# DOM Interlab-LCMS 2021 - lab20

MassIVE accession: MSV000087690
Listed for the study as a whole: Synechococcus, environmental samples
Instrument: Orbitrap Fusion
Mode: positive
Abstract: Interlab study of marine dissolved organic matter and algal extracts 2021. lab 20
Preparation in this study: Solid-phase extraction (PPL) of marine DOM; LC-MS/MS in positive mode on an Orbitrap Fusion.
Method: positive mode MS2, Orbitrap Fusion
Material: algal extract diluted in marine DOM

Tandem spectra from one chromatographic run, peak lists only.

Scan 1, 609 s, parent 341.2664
341.2631:972 327.2504:189 309.2397:445 291.2294:999 281.2452:190 263.2347:526 245.2244:205 179.1414:227 155.1053:369 137.0949:227

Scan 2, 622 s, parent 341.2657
341.2633:999 291.2293:427 277.2144:32 273.2190:34 263.2344:105 149.1311:31 135.1156:39 133.1000:36 123.1159:40 121.1002:41

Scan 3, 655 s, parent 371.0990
355.0669:810 339.2285:43 308.0228:61 303.0182:153 299.0591:110 285.0071:999 268.9755:152 147.0638:45 129.0535:58 123.1157:43

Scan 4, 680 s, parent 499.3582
499.3571:999 463.3348:33 463.2999:191 461.3573:25 381.2982:56 148.0561:23 148.0436:32 148.0372:56 148.0302:36 148.0242:28

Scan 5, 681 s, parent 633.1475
633.1461:999 549.7459:19 545.2294:19 411.4310:19 388.2644:19 374.0953:22 363.9693:21 358.0659:26 357.0637:28 321.6996:19

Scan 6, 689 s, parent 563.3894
563.3870:999 551.6547:11 528.7834:10 527.3690:15 437.9154:12 390.3467:11 353.1277:10 345.9193:10 262.7060:10 237.1109:13

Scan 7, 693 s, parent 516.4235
492.1961:808 475.3101:879 449.3566:999 417.3274:857 302.9712:804 259.8281:795 224.2294:805 203.1252:865

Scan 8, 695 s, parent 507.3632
507.3615:999 468.3268:8 453.3944:7 447.3397:13 445.2934:7 398.8454:7 394.0136:8 371.1607:25 320.9820:9 255.7279:7

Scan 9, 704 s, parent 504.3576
504.3608:596 463.1687:92 459.2987:445 440.1521:72 403.2365:539 388.2010:40 347.1741:999 295.2606:58 291.1117:282 235.0495:43

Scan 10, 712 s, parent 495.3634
495.3619:999 460.8993:20 437.6770:19 378.0697:21 340.9415:21 336.4059:19 311.9450:19 272.0059:20 259.2848:21 256.1464:19

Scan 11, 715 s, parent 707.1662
707.1641:999 693.2645:17 682.8452:19 658.8151:20 543.4337:18 381.0873:20 373.0973:19 362.0228:23 358.0654:24 339.7168:20

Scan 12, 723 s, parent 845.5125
845.5092:999 809.5333:551 791.5215:48 695.4277:125 683.4313:79 673.4944:35 669.4153:22 553.2932:46 497.3049:180 335.2158:38

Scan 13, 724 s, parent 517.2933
517.2923:999 312.0981:16 288.2224:13 285.0613:14 260.1911:15 259.1883:13 244.0355:123 216.9996:22 193.9837:15 175.9737:28

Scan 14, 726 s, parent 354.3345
354.3341:999 313.3271:277 148.0655:91 148.0540:104 148.0481:169 148.0419:184 148.0357:346 148.0293:166 148.0235:145 148.0176:141

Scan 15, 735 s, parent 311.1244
311.1228:999 286.2419:197 270.2776:346 253.9377:297 220.8721:288 189.8089:313 148.9679:143 146.8425:171 146.8204:280 142.9373:560

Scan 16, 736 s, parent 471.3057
471.3049:999 451.7088:22 437.8183:21 430.0911:26 343.1289:22 261.9060:27 204.7957:20 182.0659:19 163.2093:12 154.0010:11

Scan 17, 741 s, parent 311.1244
311.1266:999 304.8416:209 274.2098:125 236.8812:192 188.9228:181 145.9476:90 142.9372:818 126.0910:96 124.9289:85

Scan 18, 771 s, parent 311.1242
296.1397:800 277.8272:729 270.2762:769 177.1373:695 142.9373:999

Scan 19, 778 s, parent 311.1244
311.1237:439 299.8274:287 270.2776:333 234.8534:255 148.0604:273 148.0495:392 148.0430:565 148.0373:999 148.0307:558 148.0250:463

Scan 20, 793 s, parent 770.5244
685.4290:164 663.4492:845 607.3866:722 551.3245:698 495.2621:999 439.1997:328 383.1381:93

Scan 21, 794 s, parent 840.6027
663.4487:430 607.3865:328 551.3239:355 495.2620:566 439.1996:196 383.1370:44 178.1574:999 148.0356:49

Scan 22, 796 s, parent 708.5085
708.5062:76 663.4489:940 607.3865:684 551.3242:700 495.2619:999 439.1997:325 383.1375:73

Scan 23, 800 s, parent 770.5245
685.4341:152 663.4484:999 621.4474:93 607.3879:777 551.3245:552 495.2624:961 439.2001:435 293.2135:85 221.2410:84 219.0801:84

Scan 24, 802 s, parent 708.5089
708.5008:130 667.5716:129 663.4491:906 607.3867:647 551.3243:694 495.2620:999 439.1996:318 383.1379:65

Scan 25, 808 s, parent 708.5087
667.5717:349 663.4492:925 607.3872:695 551.3242:725 495.2620:999 485.3693:47 439.2002:297 383.1381:89

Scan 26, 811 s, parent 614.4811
614.4778:203 415.2506:999 177.1106:301 148.0507:116 148.0444:177 148.0387:214 148.0320:210 148.0265:164 148.0205:105 133.0848:752

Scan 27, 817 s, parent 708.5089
667.5719:495 663.4489:999 607.3865:697 585.7571:38 551.3242:745 509.8307:42 495.2617:992 485.3694:88 442.4574:38 439.1995:311

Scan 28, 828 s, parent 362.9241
295.0907:40 226.9494:365 158.9626:999 148.0545:41 148.0489:41 148.0424:54 148.0366:114 148.0301:56 148.0243:46 148.0182:33

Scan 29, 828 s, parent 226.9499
212.1290:124 210.1894:68 185.1060:152 158.9626:999 126.0551:44

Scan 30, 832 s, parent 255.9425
255.9416:741 250.9365:365 245.9576:281 240.9787:489 232.9262:461 227.9471:458 199.9524:999 176.9368:478 158.9263:660 132.9016:573
